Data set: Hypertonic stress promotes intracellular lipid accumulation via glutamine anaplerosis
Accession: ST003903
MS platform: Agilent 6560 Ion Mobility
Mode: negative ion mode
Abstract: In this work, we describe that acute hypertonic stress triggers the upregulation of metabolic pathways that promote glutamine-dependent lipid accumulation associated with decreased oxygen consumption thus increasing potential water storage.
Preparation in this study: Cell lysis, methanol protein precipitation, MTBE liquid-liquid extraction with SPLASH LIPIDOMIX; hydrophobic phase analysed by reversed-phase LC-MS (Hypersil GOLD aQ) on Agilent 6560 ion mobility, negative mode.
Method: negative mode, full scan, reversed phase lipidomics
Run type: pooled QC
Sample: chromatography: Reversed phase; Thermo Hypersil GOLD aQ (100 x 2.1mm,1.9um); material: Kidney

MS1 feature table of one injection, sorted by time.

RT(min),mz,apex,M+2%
13.54,834.7558,1.6e4,-
13.54,624.5210,1.3e4,-
13.54,1240.0546,9.7e3,-
13.55,860.7704,1.9e4,38
13.55,1332.0963,1.5e4,-
13.55,1468.0875,1.1e4,-
13.55,688.5257,9.7e3,-
13.57,1344.0832,2.1e4,51
13.57,1364.1007,1.9e4,-
13.57,1416.1377,1.7e4,54
13.59,1484.1055,2.0e4,-
13.59,1110.0351,1.5e4,-
13.59,1322.0871,1.1e4,-
13.59,1441.1046,1.0e4,73
13.60,772.5530,2.0e4,-
13.60,843.5982,1.8e4,-
13.60,1515.0949,1.2e4,-
13.60,622.5255,9.7e3,-
13.60,139.0073,8.5e3,-
13.62,820.5559,1.7e4,-
13.62,957.5674,1.5e4,-
13.62,826.5694,1.4e4,-
13.64,1321.0831,2.1e4,-
13.64,1450.8761,1.0e4,-
13.64,1679.1316,9.3e3,-
13.65,853.6383,1.4e4,-
13.65,719.6561,1.2e4,-
13.65,619.6007,7.9e3,-
13.67,1578.1086,1.5e4,-
13.67,844.5525,1.4e4,-
13.67,1567.1266,1.4e4,52
13.69,748.5526,1.9e4,-
13.69,781.5698,1.6e4,-
13.69,1643.1870,1.2e4,-
13.69,1588.1725,1.1e4,-
13.69,1641.1345,9.2e3,-
13.69,226.9963,8.2e3,-
13.69,319.0027,7.8e3,-
13.70,1505.1116,1.8e4,-
13.70,1554.1389,1.6e4,66
13.72,1520.1211,2.5e4,-
13.72,773.5733,1.6e4,-
13.72,1572.1580,1.3e4,-
13.72,1479.0986,1.3e4,-
13.72,455.0154,8.6e3,-
13.74,1584.1551,2.0e4,-
13.74,689.6442,1.1e4,-
13.74,581.5262,1.1e4,-
13.74,1586.1608,1.1e4,-
13.74,1580.1425,9.9e3,-
13.74,1582.1466,8.7e3,-
13.75,1600.1740,2.3e4,-
13.75,908.6013,1.9e4,-
13.75,877.5832,1.9e4,-
13.75,1626.1966,1.7e4,-
13.75,823.5664,1.1e4,-
13.75,1652.2112,1.1e4,-
13.75,1611.1916,8.6e3,-
13.75,869.6179,8.1e3,-
13.77,924.5941,1.9e4,-
13.77,649.6123,1.8e4,-
13.77,777.6975,1.3e4,-
13.77,667.5139,1.2e4,-
13.77,645.0289,7.9e3,-
13.79,837.6057,8.9e3,-
13.80,721.6553,1.0e4,-
13.82,826.5908,2.3e4,-
13.82,1165.7560,2.0e4,-
13.82,1434.1022,1.1e4,-
13.82,733.6731,9.0e3,-
13.82,906.6187,8.6e3,-
13.84,1459.1133,1.0e4,-
13.84,1191.7723,1.0e4,-
13.84,1424.0474,9.6e3,-
13.85,1516.1013,2.3e4,58
13.85,903.5970,1.9e4,-
13.85,679.6223,1.4e4,-
13.85,1280.0806,1.2e4,-
13.85,852.6118,1.1e4,-
13.85,779.7048,1.0e4,-
13.85,631.6023,9.9e3,-
13.85,715.5383,9.6e3,-
13.87,1502.1501,1.4e4,-
13.87,886.5787,1.3e4,-
13.87,862.5622,1.2e4,-
13.89,624.5575,9.4e3,-
13.90,1341.1010,7.9e3,-
13.92,1506.1317,2.5e4,-
13.92,1457.1085,1.4e4,-
13.92,1610.1910,1.1e4,-
13.92,1320.0833,8.5e3,-
13.94,1420.1049,2.3e4,-
13.94,1558.1551,2.2e4,-
13.94,1406.0873,2.2e4,-
13.94,892.6405,1.9e4,-
13.94,564.5362,1.9e4,-
13.94,1585.1689,1.7e4,-
13.94,835.7375,9.1e3,-
13.94,1281.0865,7.9e3,-
13.95,705.6708,1.9e4,-
13.95,1493.0953,1.5e4,-
13.95,662.5733,1.4e4,-
13.95,901.6162,1.4e4,-
13.95,1519.1128,1.0e4,-
13.95,1581.1456,9.2e3,-
13.97,1540.1527,2.1e4,-
13.97,1458.1124,1.2e4,-
13.97,759.5634,1.0e4,-
13.97,692.6617,8.7e3,-
13.99,854.6242,2.4e4,-
13.99,925.5975,7.9e3,-
14.00,1422.1206,1.7e4,-
14.00,1628.2100,1.2e4,-
14.00,761.6965,1.1e4,-
14.00,1612.2105,8.3e3,-
14.02,1586.1987,1.7e4,-
14.02,313.0786,1.4e4,-
14.02,1487.5325,1.3e4,-
14.02,1500.5408,9.6e3,-
14.02,1342.1184,8.3e3,-
14.04,1578.1800,1.5e4,-
14.04,1475.0351,8.1e3,-
14.05,1550.1696,1.9e4,-
14.05,865.5928,1.3e4,-
14.07,635.6247,1.6e4,-
14.07,1605.1906,1.5e4,-
14.07,1343.1212,7.9e3,-
14.09,1481.1529,1.8e4,61
14.09,731.6301,1.2e4,-
14.10,884.6047,2.4e4,27
14.10,1469.1318,8.6e3,-
14.12,722.6727,1.1e4,-
14.14,718.5389,2.6e4,-
14.14,735.6844,1.7e4,-
14.15,908.6370,2.4e4,25
14.15,1461.1318,2.3e4,65
14.15,1487.1484,2.0e4,90
14.15,1530.1489,9.2e3,-
14.15,1556.1548,9.1e3,-
14.17,813.6056,2.4e4,-
14.17,1296.0808,1.4e4,41
14.19,647.6329,1.6e4,-
14.19,1513.1085,1.5e4,-
14.19,1504.1387,1.1e4,-
14.20,1588.2180,1.4e4,-
14.20,1589.1956,1.1e4,-
14.23,1600.1510,1.2e4,-
14.25,1630.2321,2.4e4,57
14.25,1628.2128,9.7e3,-
14.30,1688.2001,2.2e4,57
14.33,578.5519,1.7e4,-
14.33,823.5838,1.6e4,-
14.33,579.5497,1.0e4,-
14.33,1412.1605,8.1e3,-
14.35,820.5491,8.0e3,-
14.37,1452.8920,2.3e4,42
14.37,1575.2221,8.4e3,-
14.37,1504.1713,8.0e3,-
14.38,1529.1720,9.2e3,-
14.40,1672.2402,1.3e4,62
14.40,839.6203,9.8e3,-
14.40,848.5901,8.1e3,-
14.42,838.5650,1.4e4,-
14.42,968.5814,8.5e3,-
14.43,897.6317,1.8e4,-
14.43,923.6464,1.7e4,-
14.43,649.6438,1.4e4,-
14.43,848.7756,9.3e3,-
14.45,1584.1867,1.2e4,-
14.45,775.5810,1.0e4,-
14.45,601.0298,8.6e3,-
14.45,705.6395,8.1e3,-
14.47,622.5811,1.3e4,-
14.47,779.7056,8.8e3,-
14.47,849.7607,8.1e3,-
14.48,877.6140,1.6e4,-
14.48,864.5737,1.3e4,-
14.48,747.6865,1.1e4,-
14.48,801.6103,1.0e4,-
14.48,898.6323,1.0e4,-
14.48,1656.2473,9.4e3,-
14.48,952.6262,8.0e3,-
14.50,385.0107,8.7e3,-
14.50,231.0037,7.9e3,-
14.50,353.0080,7.8e3,-
14.52,927.6128,1.9e4,-
14.53,910.6268,1.6e4,-
14.53,469.0198,9.8e3,-
14.53,375.0059,9.3e3,-
14.53,298.9979,9.3e3,-
14.53,755.0447,9.2e3,-
14.53,276.9935,8.8e3,-
14.53,283.0032,7.9e3,-
14.55,239.0593,2.4e4,-
14.55,313.0781,2.3e4,-
14.55,165.0402,2.0e4,-
14.55,661.6467,1.5e4,-
14.55,776.5534,1.4e4,-
14.55,707.6580,1.0e4,-
14.55,787.5326,1.0e4,-
14.55,247.0001,9.0e3,-
14.55,365.0103,9.0e3,-
14.55,507.4779,9.0e3,-
14.57,775.7223,1.2e4,-
14.57,732.6945,9.6e3,-
14.57,241.0087,8.7e3,-
14.57,878.6172,8.4e3,-
14.57,254.9875,8.2e3,-
14.57,461.0216,7.8e3,-
14.57,257.0033,7.8e3,-
14.58,431.0114,9.4e3,-
14.58,264.9923,9.1e3,-
14.58,336.9986,8.1e3,-
14.60,820.6094,1.5e4,-
14.60,371.0112,9.5e3,-
14.60,1526.1799,9.3e3,-
14.60,525.0242,8.7e3,-
14.60,155.0713,8.6e3,-
14.60,565.5196,8.3e3,-
14.62,1458.1240,2.5e4,-
14.62,903.6311,1.9e4,-
14.62,1474.1476,1.0e4,-
14.62,493.4987,9.3e3,-
14.62,1500.1638,9.0e3,-
14.62,242.9924,8.4e3,-
14.62,273.1342,7.9e3,-
14.63,1569.1964,1.1e4,-
14.63,691.0379,9.1e3,-
14.63,469.0163,8.5e3,-
14.63,517.0182,8.5e3,-
14.63,294.9988,7.7e3,-
14.65,1492.9226,1.5e4,-
14.65,757.0448,9.9e3,-
14.67,1484.1387,2.2e4,105
14.67,1460.1356,1.8e4,-
14.67,821.7515,1.5e4,-
14.68,591.5713,1.4e4,-
14.68,1510.1525,1.3e4,-
14.68,773.7351,9.7e3,-
14.68,935.8182,7.9e3,-
14.70,592.5691,2.4e4,-
14.70,1534.8948,1.8e4,-
14.70,692.6614,1.4e4,-
14.70,644.5980,1.1e4,-
14.70,1519.1719,9.8e3,-
14.70,1545.1708,7.9e3,-
14.72,722.6729,1.0e4,-
14.72,806.7348,8.7e3,-
14.73,1016.7240,1.9e4,-
14.73,1462.1517,1.5e4,-
14.73,618.5825,1.4e4,-
14.73,1512.1653,1.4e4,-
14.73,681.5816,9.6e3,-
14.73,244.9859,8.8e3,-
14.73,579.5363,8.1e3,-
14.75,990.7092,2.1e4,-
14.75,673.6498,1.8e4,-
14.75,1488.1654,1.5e4,55
14.75,507.5133,1.2e4,-
14.77,721.6694,2.0e4,-
14.77,1135.7182,1.4e4,-
14.77,703.6599,8.9e3,-
14.77,1545.1882,8.8e3,-
14.77,876.6876,8.4e3,-
14.77,933.8137,7.9e3,-
14.78,919.6278,1.8e4,-
14.78,1514.1809,1.0e4,-
14.78,523.0218,9.5e3,-
14.78,893.7816,9.3e3,-
14.80,774.5634,1.8e4,-
14.80,549.5246,1.1e4,-
14.80,866.6159,9.6e3,-
14.80,941.0600,8.0e3,-
14.82,875.6830,1.4e4,-
14.82,693.6659,1.2e4,-
14.82,861.0536,1.1e4,-
14.82,1161.7341,1.0e4,-
14.82,850.6033,1.0e4,-
14.82,945.6454,9.2e3,-
14.82,911.0580,8.8e3,-
14.82,943.0608,7.8e3,-
14.83,433.0109,1.2e4,-
14.83,545.0192,1.1e4,-
14.83,585.0289,1.0e4,-
14.83,859.0529,9.9e3,-
14.83,829.0517,9.7e3,-
14.83,905.0565,9.1e3,-
14.85,759.0440,1.2e4,-
14.85,403.0130,1.1e4,-
14.85,325.0039,9.8e3,-
14.85,937.0598,8.8e3,-
14.85,855.0520,8.8e3,-
14.87,910.6490,2.5e4,-
14.87,283.0034,1.1e4,-
14.87,781.0468,1.0e4,-
14.87,192.9909,1.0e4,-
14.87,475.0186,1.0e4,-
14.87,276.9925,9.9e3,-
14.87,699.0391,9.7e3,-
14.87,241.0087,9.7e3,-
14.87,297.0018,9.6e3,-
14.87,507.4778,8.2e3,-
14.88,879.0555,9.2e3,-
14.88,746.5629,9.1e3,-
14.90,1207.8028,1.2e4,-
14.90,367.0081,1.0e4,-
14.90,917.0577,1.0e4,-
14.90,919.0571,8.9e3,-
14.90,959.0611,8.3e3,-
14.92,269.0014,1.4e4,-
14.92,817.7592,1.3e4,-
14.92,276.9967,1.2e4,-
14.92,551.0272,1.1e4,-
14.92,693.0383,1.1e4,-
14.92,939.0605,8.7e3,-
14.92,949.0618,8.3e3,-
14.93,866.5911,2.3e4,-
14.93,805.7337,1.6e4,-
14.93,861.7816,1.5e4,-
14.93,922.6593,1.5e4,-
14.93,841.5793,1.4e4,-
14.93,579.5351,1.4e4,-
14.93,640.5893,1.2e4,-
14.93,421.0128,1.2e4,-
14.93,735.6947,1.1e4,-
14.93,539.0245,1.1e4,-
14.93,457.0158,1.1e4,-
14.93,759.7218,1.1e4,-
14.93,289.0074,1.1e4,-
14.93,913.0597,8.9e3,-
14.93,881.0544,8.6e3,-
14.93,719.6556,8.4e3,-
14.93,923.0591,8.2e3,-
14.95,808.6633,2.3e4,-
14.95,896.6472,2.1e4,65
14.95,847.7789,1.6e4,-
14.95,807.7418,1.5e4,-
14.95,469.0204,1.2e4,-
14.95,877.7847,1.2e4,-
14.95,359.0035,1.1e4,-
14.95,875.7964,1.1e4,-
14.95,701.0403,1.1e4,-
14.95,565.5538,1.1e4,-
14.95,697.0396,1.0e4,-
14.95,273.0102,9.7e3,-
14.95,859.7736,9.7e3,-
14.95,917.8166,9.6e3,-
14.95,963.8513,9.4e3,-
14.95,933.8220,9.1e3,-
14.95,877.0542,8.9e3,-
14.95,921.8124,8.8e3,-
14.95,813.0495,8.8e3,-
14.95,891.7987,8.7e3,-
14.95,933.0574,8.4e3,-
14.95,835.7549,8.4e3,-
14.96,401.0097,1.4e4,-
14.96,355.0127,1.4e4,-
14.96,474.2854,1.3e4,-
14.96,905.8129,1.1e4,-
14.96,919.8210,1.1e4,-
14.96,254.9875,1.1e4,-
14.96,353.0077,1.1e4,-
14.96,820.7466,1.1e4,-
14.96,244.9855,1.1e4,-
14.96,409.0104,1.0e4,-
14.96,821.0500,1.0e4,-
14.96,831.7700,9.8e3,-
14.96,667.0372,9.8e3,-
14.96,845.0515,9.6e3,-
14.96,909.0565,9.3e3,-
14.96,899.0567,9.2e3,-
14.96,885.0564,9.2e3,-
14.96,264.9911,8.8e3,-
14.96,257.0033,8.8e3,-
14.96,929.0584,8.8e3,-
14.96,891.0555,8.7e3,-
14.96,155.0712,8.5e3,-
14.96,935.8228,8.5e3,-
14.96,285.2066,8.2e3,-
14.96,1013.0641,8.1e3,-
14.96,927.0587,8.1e3,-
14.96,981.0621,7.9e3,-
14.98,433.0148,1.3e4,-
14.98,445.0143,1.3e4,-
14.98,369.0028,1.2e4,-
14.98,785.0488,1.2e4,-
14.98,833.0508,1.1e4,-
14.98,783.0474,1.1e4,-
14.98,317.0031,1.1e4,-
14.98,303.0046,1.0e4,-
14.98,649.6131,1.0e4,-
14.98,393.0083,1.0e4,-
14.98,461.0183,9.9e3,-
14.98,266.9997,9.4e3,-
14.98,963.0625,9.1e3,-
14.98,925.0595,9.0e3,-
14.98,995.0653,8.0e3,-
14.98,969.0611,7.9e3,-
15.00,286.9976,1.4e4,-
15.00,591.0307,1.1e4,-
